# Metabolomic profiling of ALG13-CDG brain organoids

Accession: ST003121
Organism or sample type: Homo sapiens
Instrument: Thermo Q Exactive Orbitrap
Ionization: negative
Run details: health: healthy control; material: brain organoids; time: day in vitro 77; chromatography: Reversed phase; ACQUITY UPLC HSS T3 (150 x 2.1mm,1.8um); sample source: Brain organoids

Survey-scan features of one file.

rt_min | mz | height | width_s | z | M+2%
18.58 | 115.921 | 2.4e7 | 2 | - | -
18.60 | 141.017 | 1.8e7 | 3 | - | -
18.65 | 171.066 | 3.6e7 | 4 | 1 | 1
18.65 | 141.017 | 2.0e7 | 5 | - | -
18.67 | 87.045 | 1.7e7 | 4 | - | -
18.71 | 141.017 | 2.0e7 | 4 | - | -
18.76 | 171.066 | 3.0e7 | 5 | - | -
18.77 | 141.017 | 2.0e7 | 2 | - | -
18.87 | 171.066 | 1.8e7 | 3 | - | -
18.99 | 141.017 | 2.2e7 | 5 | - | -
19.01 | 115.921 | 3.1e7 | 3 | - | -
19.02 | 141.017 | 2.6e7 | 3 | - | -
19.05 | 115.921 | 3.3e7 | 5 | - | -
19.11 | 141.017 | 3.4e7 | 5 | - | -
19.13 | 130.944 | 1.7e7 | 16 | - | -
19.17 | 115.921 | 4.0e7 | 7 | - | -
19.21 | 342.043 | 2.1e7 | 19 | 1 | -
19.22 | 141.017 | 3.1e7 | 2 | - | -
19.25 | 320.062 | 2.2e8 | 20 | 1 | -
19.25 | 302.051 | 3.5e7 | 20 | - | -
19.30 | 115.921 | 3.9e7 | 8 | - | -
19.32 | 115.921 | 3.7e7 | 2 | - | -
19.35 | 141.017 | 4.7e7 | 2 | - | -
19.36 | 116.929 | 2.6e7 | 15 | - | -
19.37 | 115.921 | 3.8e7 | 2 | - | -
19.38 | 87.045 | 2.0e7 | 33 | - | -
19.42 | 130.944 | 1.9e7 | 8 | - | -
19.43 | 116.929 | 2.6e7 | 8 | - | -
19.44 | 115.921 | 4.2e7 | 2 | 1 | -
19.46 | 141.017 | 4.5e7 | 8 | - | -
19.56 | 87.045 | 2.0e7 | 7 | - | -
19.57 | 130.944 | 1.8e7 | 2 | - | -
19.64 | 116.929 | 2.6e7 | 9 | - | -
19.65 | 115.921 | 4.3e7 | 13 | - | -
19.65 | 130.944 | 1.9e7 | 6 | - | -
19.67 | 141.017 | 3.7e7 | 6 | - | -
19.72 | 116.929 | 2.4e7 | 4 | - | -
19.75 | 115.921 | 4.2e7 | 5 | - | -
19.76 | 116.929 | 2.4e7 | 6 | - | -
19.79 | 130.944 | 1.8e7 | 5 | - | -
19.80 | 141.017 | 3.6e7 | 5 | - | -
19.83 | 141.017 | 3.5e7 | 3 | - | -
19.91 | 115.921 | 4.2e7 | 7 | - | -
19.92 | 116.929 | 2.3e7 | 11 | - | -
19.99 | 141.092 | 1.8e7 | 3 | - | -
20.00 | 116.929 | 2.1e7 | 3 | - | -
20.01 | 130.944 | 1.9e7 | 11 | - | -
20.02 | 115.921 | 3.7e7 | 3 | - | -
20.04 | 141.017 | 3.4e7 | 2 | - | -
20.04 | 141.092 | 1.9e7 | 2 | - | -
20.12 | 141.092 | 2.1e7 | 9 | - | -
20.17 | 115.921 | 4.0e7 | 11 | - | -
20.17 | 116.929 | 2.1e7 | 3 | - | -
20.20 | 116.929 | 2.0e7 | 6 | - | -
20.21 | 87.045 | 2.0e7 | 3 | - | -
20.23 | 141.017 | 3.2e7 | 2 | - | -
20.27 | 115.921 | 3.7e7 | 3 | - | -
20.29 | 116.929 | 2.1e7 | 8 | - | -
20.33 | 115.921 | 4.1e7 | 14 | - | -
20.33 | 130.944 | 1.8e7 | 13 | - | -
20.38 | 141.017 | 3.3e7 | 12 | - | -
20.38 | 87.045 | 2.2e7 | 16 | - | -
20.46 | 116.929 | 2.0e7 | 4 | - | -
20.50 | 141.092 | 2.6e7 | 38 | 1 | -
20.50 | 130.944 | 1.8e7 | 12 | - | -
20.61 | 115.921 | 4.4e7 | 8 | - | -
20.61 | 141.017 | 3.2e7 | 8 | - | -
20.65 | 159.103 | 2.2e7 | 3 | - | -
20.69 | 159.103 | 3.6e7 | 2 | - | -
20.69 | 115.921 | 3.1e7 | 4 | - | -
20.73 | 159.103 | 5.7e7 | 2 | - | -
20.76 | 159.103 | 8.3e7 | 2 | - | -
20.79 | 141.092 | 1.8e7 | 4 | - | -
20.83 | 159.103 | 1.8e8 | 5 | 1 | -
20.84 | 87.045 | 2.5e7 | 5 | - | -
20.88 | 115.921 | 2.2e7 | 2 | - | -
20.89 | 159.103 | 2.0e8 | 9 | 1 | 1
20.91 | 87.045 | 2.7e7 | 14 | - | -
21.03 | 159.103 | 9.3e7 | 4 | - | -
21.11 | 87.045 | 2.2e7 | 2 | - | -
21.16 | 115.921 | 1.9e7 | 3 | - | -
21.26 | 115.921 | 2.3e7 | 3 | - | -
21.26 | 87.045 | 2.1e7 | 7 | - | -
21.36 | 115.921 | 2.1e7 | 2 | - | -
21.41 | 115.921 | 2.0e7 | 4 | - | -
21.51 | 115.921 | 2.5e7 | 2 | - | -
21.55 | 87.045 | 2.2e7 | 13 | - | -
21.57 | 141.017 | 2.1e7 | 16 | - | -
21.65 | 159.103 | 2.6e7 | 19 | - | -
21.65 | 141.017 | 2.4e7 | 8 | - | -
21.66 | 87.045 | 1.9e7 | 3 | - | -
21.73 | 87.045 | 2.0e7 | 2 | - | -
21.75 | 115.921 | 2.7e7 | 3 | - | -
21.77 | 87.045 | 2.1e7 | 2 | - | -
21.79 | 159.103 | 2.2e7 | 20 | - | -
21.83 | 87.045 | 2.1e7 | 3 | - | -
21.84 | 141.017 | 2.3e7 | 5 | - | -
21.91 | 212.129 | 5.9e7 | 14 | 1 | -
21.95 | 141.017 | 2.4e7 | 6 | - | -
21.95 | 87.045 | 2.2e7 | 34 | - | -
21.96 | 115.921 | 2.7e7 | 2 | - | -
21.96 | 156.103 | 2.1e7 | 6 | - | -
21.98 | 141.017 | 2.2e7 | 2 | - | -
22.01 | 288.181 | 3.3e7 | 18 | 1 | 1
22.01 | 115.921 | 2.7e7 | 3 | - | -
22.07 | 115.921 | 3.1e7 | 3 | - | -
22.07 | 159.103 | 2.3e7 | 19 | - | -
22.28 | 141.017 | 2.4e7 | 23 | - | -
22.36 | 300.254 | 6.6e7 | 17 | 1 | 1
22.43 | 115.921 | 3.2e7 | 21 | - | -
22.43 | 159.103 | 2.2e7 | 16 | - | -
22.44 | 87.045 | 2.0e7 | 5 | - | -
22.45 | 141.017 | 2.3e7 | 12 | - | -
22.69 | 141.017 | 2.4e7 | 5 | - | -
22.82 | 141.017 | 2.3e7 | 6 | - | -
22.89 | 141.017 | 2.3e7 | 4 | - | -
22.91 | 141.092 | 1.8e7 | 13 | 1 | -
22.92 | 141.017 | 2.2e7 | 3 | - | -
22.98 | 196.134 | 2.5e7 | 6 | - | -
22.99 | 307.112 | 3.4e7 | 10 | 1 | 4
23.01 | 196.134 | 2.8e7 | 5 | 1 | 1
23.01 | 228.124 | 2.2e7 | 12 | 1 | 1
23.05 | 87.045 | 2.3e7 | 34 | - | -
23.07 | 212.129 | 1.6e8 | 13 | 1 | 1
23.13 | 115.921 | 4.0e7 | 38 | - | -
23.13 | 333.091 | 2.9e7 | 10 | 1 | 4
23.13 | 196.134 | 2.6e7 | 8 | - | -
23.13 | 212.075 | 2.1e7 | 27 | - | -
23.13 | 141.017 | 2.0e7 | 4 | - | -
23.17 | 141.017 | 1.9e7 | 5 | - | -
23.21 | 128.108 | 1.8e7 | 3 | - | -
23.23 | 353.048 | 4.3e7 | 10 | 1 | 5
23.26 | 128.108 | 3.0e7 | 3 | 1 | -
23.27 | 226.145 | 5.5e8 | 13 | 1 | 1
23.27 | 254.139 | 2.2e7 | 14 | 1 | -
23.27 | 453.297 | 2.0e7 | 10 | 1 | 3
23.28 | 87.045 | 2.1e7 | 5 | - | -
23.31 | 87.045 | 1.9e7 | 2 | - | -
23.34 | 115.921 | 3.6e7 | 14 | - | -
23.37 | 130.944 | 1.7e7 | 5 | - | -
23.38 | 141.017 | 2.2e7 | 6 | - | -
23.38 | 87.045 | 2.2e7 | 5 | - | -
23.49 | 141.017 | 2.3e7 | 7 | - | -
23.54 | 141.017 | 2.2e7 | 14 | - | -
23.57 | 211.134 | 3.0e7 | 17 | 1 | 1
23.62 | 87.045 | 2.1e7 | 16 | - | -
23.73 | 266.176 | 1.8e7 | 14 | 1 | 1
23.74 | 212.075 | 1.9e7 | 25 | - | -
23.76 | 288.181 | 2.2e7 | 16 | 1 | 1
23.78 | 87.045 | 2.1e7 | 6 | - | -
23.78 | 156.103 | 2.0e7 | 16 | 1 | -
23.83 | 87.045 | 2.0e7 | 5 | - | -
23.85 | 115.921 | 2.9e7 | 21 | - | -
23.87 | 141.017 | 2.3e7 | 3 | - | -
23.90 | 300.254 | 3.4e7 | 16 | 1 | 1
23.90 | 141.017 | 2.5e7 | 3 | - | -
24.02 | 141.017 | 2.5e7 | 6 | - | -
24.05 | 242.140 | 1.8e8 | 14 | 1 | 1
24.09 | 87.045 | 2.2e7 | 17 | - | -
24.11 | 284.259 | 5.0e7 | 11 | 1 | -
24.12 | 141.017 | 2.4e7 | 6 | - | -
24.17 | 141.092 | 2.2e7 | 13 | 1 | -
24.21 | 115.921 | 2.8e7 | 4 | - | -
24.23 | 115.921 | 3.3e7 | 3 | - | -
24.26 | 73.029 | 3.7e7 | 3 | 1 | -
24.26 | 130.944 | 1.9e7 | 6 | 1 | -
24.30 | 73.030 | 9.5e7 | 3 | - | -
24.30 | 130.944 | 1.9e7 | 7 | - | -
24.32 | 453.297 | 3.1e8 | 11 | 1 | 3
24.32 | 475.279 | 4.3e7 | 13 | 1 | 4
24.33 | 226.145 | 1.4e9 | 11 | 1 | 1
24.33 | 73.030 | 1.1e8 | 5 | 1 | -
24.33 | 170.119 | 6.4e7 | 15 | 1 | 1
24.37 | 210.150 | 3.8e8 | 3 | - | -
24.38 | 115.921 | 3.7e7 | 3 | - | -
24.41 | 210.150 | 5.2e8 | 3 | 1 | -
24.41 | 73.030 | 1.0e8 | 4 | 1 | -
24.41 | 87.045 | 2.2e7 | 11 | - | -
24.43 | 437.302 | 4.9e7 | 11 | 1 | 4
24.45 | 73.030 | 8.9e7 | 5 | 1 | -
24.52 | 210.150 | 5.4e8 | 7 | 1 | 1
24.52 | 115.921 | 3.6e7 | 6 | - | -
24.53 | 73.030 | 4.6e7 | 5 | - | -
24.53 | 141.017 | 1.7e7 | 9 | - | -
24.55 | 115.921 | 3.7e7 | 3 | - | -
24.55 | 284.259 | 1.9e7 | 17 | 1 | -
24.64 | 115.921 | 3.6e7 | 8 | - | -
24.65 | 87.045 | 1.9e7 | 3 | - | -
24.68 | 141.017 | 2.1e7 | 9 | - | -
24.68 | 73.030 | 2.1e7 | 5 | - | -
24.69 | 156.103 | 6.3e7 | 5 | - | -
24.74 | 141.017 | 2.2e7 | 4 | - | -
24.75 | 130.944 | 1.9e7 | 6 | - | -
24.76 | 115.921 | 3.9e7 | 6 | - | -
24.79 | 156.103 | 6.7e7 | 3 | - | -
24.80 | 141.017 | 2.1e7 | 3 | - | -
24.81 | 87.045 | 2.2e7 | 2 | - | -
24.82 | 115.921 | 3.1e7 | 3 | - | -
24.83 | 115.921 | 3.2e7 | 3 | - | -
24.84 | 156.103 | 7.5e7 | 6 | 1 | -
24.84 | 141.017 | 2.0e7 | 3 | - | -
24.84 | 130.944 | 1.8e7 | 5 | 1 | -
24.86 | 115.921 | 3.7e7 | 6 | - | -
24.87 | 311.197 | 1.8e7 | 13 | 1 | 1
24.91 | 298.202 | 2.9e7 | 14 | 1 | 1
24.94 | 141.017 | 2.2e7 | 6 | - | -
24.94 | 87.045 | 2.1e7 | 7 | - | -
24.99 | 87.045 | 2.0e7 | 4 | - | -
25.00 | 130.944 | 1.8e7 | 6 | - | -
25.02 | 141.092 | 2.1e7 | 4 | - | -
25.06 | 115.921 | 3.9e7 | 27 | - | -
25.08 | 280.191 | 4.6e7 | 16 | 1 | -
25.09 | 141.092 | 7.2e7 | 3 | - | -
25.09 | 87.045 | 2.1e7 | 6 | - | -
25.12 | 141.092 | 7.6e7 | 10 | 1 | -
25.15 | 130.944 | 1.9e7 | 7 | - | -
25.26 | 87.045 | 2.0e7 | 10 | - | -
25.34 | 141.017 | 2.2e7 | 9 | - | -
25.38 | 87.045 | 2.9e7 | 6 | - | -
25.42 | 240.160 | 1.3e8 | 11 | 1 | 1
25.42 | 87.045 | 3.5e7 | 6 | - | -
25.50 | 212.075 | 2.3e7 | 104 | - | -
25.56 | 115.921 | 2.6e7 | 8 | - | -
25.56 | 342.228 | 2.1e7 | 14 | 1 | 2
25.56 | 141.017 | 2.3e7 | 7 | - | -
25.61 | 141.017 | 2.3e7 | 10 | - | -
25.63 | 87.045 | 2.2e7 | 5 | - | -
25.72 | 87.045 | 2.1e7 | 5 | - | -
25.77 | 282.207 | 2.7e7 | 25 | 1 | 1
25.78 | 141.017 | 2.3e7 | 5 | - | -
25.78 | 87.045 | 2.0e7 | 7 | - | -
25.79 | 87.045 | 1.8e7 | 2 | - | -
25.98 | 115.921 | 3.3e7 | 3 | - | -
25.99 | 87.045 | 2.1e7 | 5 | - | -
26.04 | 141.017 | 2.2e7 | 7 | - | -
26.04 | 87.045 | 2.1e7 | 5 | - | -
26.08 | 115.921 | 3.5e7 | 9 | - | -
26.09 | 224.165 | 8.8e7 | 14 | 1 | 1
26.09 | 385.270 | 3.4e7 | 11 | 1 | 2
26.15 | 212.075 | 2.6e7 | 51 | - | -
26.16 | 115.921 | 3.5e7 | 6 | - | -
26.16 | 141.017 | 2.3e7 | 5 | - | -
26.24 | 115.921 | 3.0e7 | 5 | - | -
26.27 | 198.186 | 3.7e7 | 10 | 1 | 1
26.28 | 115.921 | 3.6e7 | 4 | - | -
26.28 | 87.045 | 2.0e7 | 17 | - | -
26.30 | 293.175 | 2.1e7 | 12 | 1 | 1
26.31 | 130.944 | 1.8e7 | 73 | 1 | -
26.41 | 343.259 | 2.2e7 | 15 | 1 | 2
26.46 | 115.921 | 3.5e7 | 4 | - | -
26.46 | 210.150 | 2.8e7 | 100 | - | -
26.46 | 141.017 | 2.2e7 | 25 | - | -
26.50 | 115.921 | 3.4e7 | 14 | - | -
26.50 | 130.944 | 1.8e7 | 24 | - | -
26.51 | 399.322 | 2.1e7 | 16 | 1 | 2
26.56 | 212.075 | 2.5e7 | 10 | - | -
26.57 | 87.045 | 2.1e7 | 14 | - | -
26.60 | 353.243 | 2.2e7 | 10 | 1 | 2
26.64 | 348.265 | 4.4e7 | 13 | 1 | 2
26.65 | 280.191 | 4.3e7 | 17 | 1 | -
26.66 | 212.075 | 2.6e7 | 4 | - | -
26.75 | 341.244 | 2.6e7 | 13 | 1 | 1
26.79 | 212.075 | 2.6e7 | 3 | - | -
26.80 | 87.045 | 2.0e7 | 3 | - | -
26.87 | 265.228 | 5.6e7 | 13 | 1 | 1
26.87 | 115.921 | 3.6e7 | 18 | - | -
26.90 | 87.045 | 2.0e7 | 5 | - | -
26.97 | 268.191 | 1.9e7 | 16 | 1 | 1
26.98 | 367.259 | 2.5e8 | 11 | 1 | 2
26.98 | 87.045 | 2.3e7 | 25 | - | -
27.02 | 212.075 | 2.8e7 | 14 | - | -
27.06 | 157.123 | 2.5e7 | 12 | 1 | -
27.07 | 115.921 | 2.7e7 | 4 | - | -
27.18 | 326.306 | 1.1e8 | 12 | 1 | 2
27.18 | 115.921 | 3.5e7 | 9 | - | -
27.19 | 280.191 | 2.1e7 | 19 | 1 | 1
27.24 | 115.921 | 3.4e7 | 3 | - | -
27.27 | 399.322 | 3.8e7 | 16 | 1 | 3
27.27 | 130.944 | 1.9e7 | 26 | - | -
27.28 | 115.921 | 3.7e7 | 3 | - | -
27.32 | 115.921 | 3.2e7 | 2 | - | -
27.32 | 212.075 | 2.8e7 | 22 | - | -
27.34 | 342.228 | 2.9e7 | 13 | 1 | 1
27.39 | 230.176 | 2.9e7 | 12 | 1 | -
27.41 | 87.045 | 2.0e7 | 13 | - | -
27.43 | 115.921 | 3.4e7 | 5 | - | -
27.43 | 130.944 | 1.8e7 | 5 | - | -
27.46 | 141.017 | 1.7e7 | 5 | - | -
27.48 | 115.921 | 3.1e7 | 3 | - | -
27.53 | 115.921 | 3.4e7 | 3 | - | -
27.54 | 130.944 | 1.8e7 | 6 | - | -
27.57 | 141.017 | 1.8e7 | 9 | - | -
27.69 | 212.075 | 3.0e7 | 24 | - | -
27.69 | 87.045 | 2.1e7 | 12 | - | -
27.70 | 326.306 | 4.4e7 | 14 | 1 | 2
27.72 | 115.921 | 3.3e7 | 4 | - | -
27.73 | 282.207 | 9.4e7 | 11 | 1 | 1
27.74 | 312.217 | 1.8e7 | 16 | 1 | -
27.76 | 87.045 | 2.3e7 | 17 | - | -
27.81 | 115.921 | 3.4e7 | 2 | - | -
27.86 | 115.921 | 3.2e7 | 8 | - | -
27.97 | 212.075 | 3.0e7 | 12 | - | -
28.01 | 115.921 | 2.9e7 | 5 | - | -
28.10 | 115.921 | 2.9e7 | 3 | - | -
28.10 | 87.045 | 2.0e7 | 7 | - | -
28.15 | 87.045 | 2.0e7 | 22 | - | -
28.15 | 282.207 | 1.9e8 | 11 | 1 | 1
28.15 | 342.227 | 8.3e7 | 11 | 1 | 1
28.15 | 115.921 | 3.5e7 | 12 | - | -
28.15 | 142.124 | 2.8e7 | 11 | 1 | -
28.15 | 248.165 | 1.8e7 | 10 | 1 | -
28.15 | 141.017 | 1.8e7 | 14 | - | -
28.24 | 284.223 | 2.3e7 | 16 | 1 | 1
28.27 | 115.921 | 3.0e7 | 3 | - | -
28.29 | 87.045 | 1.9e7 | 4 | - | -
28.41 | 115.921 | 3.3e7 | 11 | - | -
28.51 | 115.921 | 2.9e7 | 9 | - | -
28.54 | 326.233 | 1.5e8 | 13 | 1 | 1
28.54 | 87.045 | 2.0e7 | 9 | - | -
28.63 | 265.147 | 1.2e8 | 9 | 1 | 4
28.63 | 212.075 | 3.5e7 | 53 | - | -
28.65 | 115.921 | 2.9e7 | 4 | - | -
28.69 | 115.921 | 2.9e7 | 4 | - | -
28.73 | 87.045 | 2.0e7 | 8 | - | -
28.77 | 115.921 | 2.8e7 | 3 | - | -
28.86 | 297.152 | 6.5e7 | 11 | 1 | 4
28.87 | 87.045 | 2.0e7 | 5 | - | -
28.90 | 115.921 | 2.8e7 | 8 | - | -
28.92 | 212.075 | 3.6e7 | 8 | - | -
28.97 | 87.045 | 1.9e7 | 5 | - | -
29.06 | 115.921 | 2.5e7 | 2 | - | -
29.07 | 87.045 | 2.0e7 | 13 | - | -
29.10 | 212.075 | 3.6e7 | 10 | - | -
29.23 | 115.921 | 2.8e7 | 2 | - | -
29.23 | 328.248 | 2.5e7 | 12 | 1 | 1
29.25 | 115.921 | 3.1e7 | 10 | - | -
29.34 | 311.168 | 1.3e8 | 11 | 1 | 4
29.34 | 87.045 | 2.0e7 | 6 | - | -
29.36 | 115.921 | 3.0e7 | 15 | - | -
29.44 | 87.045 | 1.9e7 | 11 | - | -
29.53 | 115.921 | 2.1e7 | 4 | - | -
29.53 | 87.045 | 1.8e7 | 4 | - | -
29.58 | 212.075 | 4.0e7 | 26 | - | -
29.70 | 212.075 | 4.1e7 | 13 | - | -
29.76 | 325.183 | 5.2e7 | 11 | 1 | 4
29.77 | 115.921 | 2.6e7 | 6 | - | -
29.78 | 87.045 | 1.9e7 | 4 | - | -
29.81 | 413.302 | 1.7e7 | 11 | 1 | 3
29.87 | 212.075 | 4.1e7 | 5 | - | -
29.87 | 344.243 | 2.4e7 | 12 | 1 | -
29.92 | 115.921 | 2.1e7 | 5 | - | -
29.95 | 212.075 | 4.2e7 | 5 | - | -
30.04 | 87.045 | 1.9e7 | 9 | - | -
30.05 | 212.075 | 4.3e7 | 6 | - | -
30.14 | 115.921 | 2.2e7 | 5 | - | -
30.14 | 87.045 | 1.9e7 | 11 | - | -
30.21 | 400.306 | 2.5e7 | 11 | 1 | 3
30.24 | 115.921 | 1.9e7 | 3 | - | -
30.34 | 212.075 | 4.4e7 | 18 | - | -
30.44 | 87.045 | 1.9e7 | 13 | - | -
30.55 | 212.075 | 4.6e7 | 13 | - | -
30.62 | 212.075 | 4.5e7 | 3 | - | -
30.65 | 87.045 | 1.9e7 | 6 | - | -
30.66 | 438.359 | 1.7e7 | 13 | 1 | 4
30.77 | 87.045 | 1.9e7 | 10 | - | -
30.80 | 212.075 | 4.7e7 | 4 | - | -
30.89 | 87.045 | 1.8e7 | 5 | - | -
30.99 | 115.921 | 1.8e7 | 4 | - | -
31.09 | 115.921 | 2.0e7 | 5 | - | -
31.10 | 438.359 | 4.0e7 | 11 | 1 | 4
31.18 | 87.045 | 1.9e7 | 22 | - | -
31.18 | 427.390 | 2.3e7 | 10 | 1 | 3
31.23 | 115.921 | 2.3e7 | 10 | - | -
31.39 | 115.921 | 2.3e7 | 14 | - | -
31.56 | 87.045 | 1.8e7 | 24 | - | -
31.66 | 212.075 | 5.3e7 | 30 | - | -
31.67 | 87.045 | 1.8e7 | 12 | - | -
31.87 | 115.921 | 1.9e7 | 4 | - | -
31.91 | 212.075 | 5.2e7 | 13 | - | -
32.01 | 115.921 | 1.7e7 | 5 | - | -
32.04 | 391.288 | 3.0e7 | 263 | - | -
32.15 | 212.075 | 5.5e7 | 34 | - | -
32.16 | 255.233 | 1.3e8 | 12 | 1 | 1
32.21 | 115.921 | 1.9e7 | 2 | - | -
32.24 | 115.921 | 2.1e7 | 3 | - | -
32.25 | 115.921 | 2.0e7 | 4 | - | -
32.49 | 87.045 | 1.7e7 | 3 | - | -
32.73 | 212.075 | 5.4e7 | 19 | - | -
32.85 | 212.075 | 5.5e7 | 6 | - | -
33.05 | 212.075 | 5.8e7 | 22 | - | -
33.47 | 212.075 | 5.9e7 | 86 | 1 | 5
33.69 | 115.921 | 1.8e7 | 5 | - | -
33.78 | 283.264 | 2.1e7 | 14 | 1 | 2
34.26 | 141.017 | 2.6e7 | 4 | - | -
34.41 | 115.921 | 2.4e7 | 6 | - | -
34.48 | 141.017 | 7.4e7 | 6 | - | -
34.54 | 141.017 | 9.0e7 | 4 | - | -
34.54 | 115.921 | 2.5e7 | 9 | - | -
34.56 | 115.921 | 2.6e7 | 3 | - | -
34.62 | 223.020 | 3.0e7 | 7 | - | -
